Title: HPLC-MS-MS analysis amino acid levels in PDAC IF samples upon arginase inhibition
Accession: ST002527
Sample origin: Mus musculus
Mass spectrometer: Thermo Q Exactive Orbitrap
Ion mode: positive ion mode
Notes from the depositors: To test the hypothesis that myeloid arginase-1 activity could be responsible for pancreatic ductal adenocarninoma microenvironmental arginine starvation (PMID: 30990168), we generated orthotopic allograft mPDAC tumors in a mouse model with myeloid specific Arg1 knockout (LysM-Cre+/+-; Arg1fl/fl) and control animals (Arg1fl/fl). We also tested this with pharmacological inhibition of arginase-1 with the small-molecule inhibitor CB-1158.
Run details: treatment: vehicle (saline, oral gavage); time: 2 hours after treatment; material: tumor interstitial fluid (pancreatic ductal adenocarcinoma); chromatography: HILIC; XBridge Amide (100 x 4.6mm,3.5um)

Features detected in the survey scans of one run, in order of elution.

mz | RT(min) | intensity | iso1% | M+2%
104.4926 | 9.69 | 1.4e5 | - | -
64.0298 | 9.69 | 8.8e4 | - | -
245.9574 | 9.71 | 1.3e5 | - | -
149.0183 | 9.71 | 1.2e5 | - | -
162.9506 | 9.76 | 7.8e5 | - | -
62.9818 | 9.76 | 7.8e5 | - | -
187.0085 | 9.76 | 5.3e5 | - | -
67.2483 | 9.76 | 5.0e5 | - | -
186.9668 | 9.76 | 4.7e5 | - | -
82.9448 | 9.76 | 4.4e5 | - | -
186.9784 | 9.76 | 4.3e5 | - | -
187.0899 | 9.76 | 3.6e5 | - | -
268.9699 | 9.76 | 3.5e5 | - | -
269.1621 | 9.76 | 2.9e5 | - | -
147.0156 | 9.76 | 2.5e5 | - | -
269.0301 | 9.76 | 2.2e5 | - | -
105.0000 | 9.76 | 2.2e5 | - | -
269.0384 | 9.76 | 1.6e5 | - | -
329.0067 | 9.76 | 1.3e5 | - | -
200.9746 | 9.76 | 1.1e5 | - | -
268.6758 | 9.76 | 1.0e5 | - | -
220.9411 | 9.76 | 9.7e4 | - | -
105.0713 | 9.76 | 8.4e4 | - | -
76.4792 | 9.76 | 7.7e4 | - | -
174.0139 | 9.78 | 8.3e4 | - | -
189.9695 | 9.81 | 1.3e5 | - | -
100.0755 | 9.81 | 9.8e4 | - | -
268.9741 | 9.83 | 3.5e5 | - | -
492.9590 | 9.83 | 2.2e5 | - | -
491.9645 | 9.83 | 9.2e4 | - | -
375.9650 | 9.85 | 3.6e5 | - | -
278.9438 | 9.85 | 8.7e4 | - | -
380.0273 | 9.85 | 7.2e4 | - | -
296.0653 | 9.87 | 7.8e5 | - | -
280.0915 | 9.87 | 6.4e5 | - | -
328.9351 | 9.87 | 3.1e5 | - | -
268.9441 | 9.87 | 2.5e5 | - | -
362.0944 | 9.87 | 2.2e5 | - | -
75.0569 | 9.87 | 1.7e5 | - | -
202.0059 | 9.87 | 1.4e5 | - | -
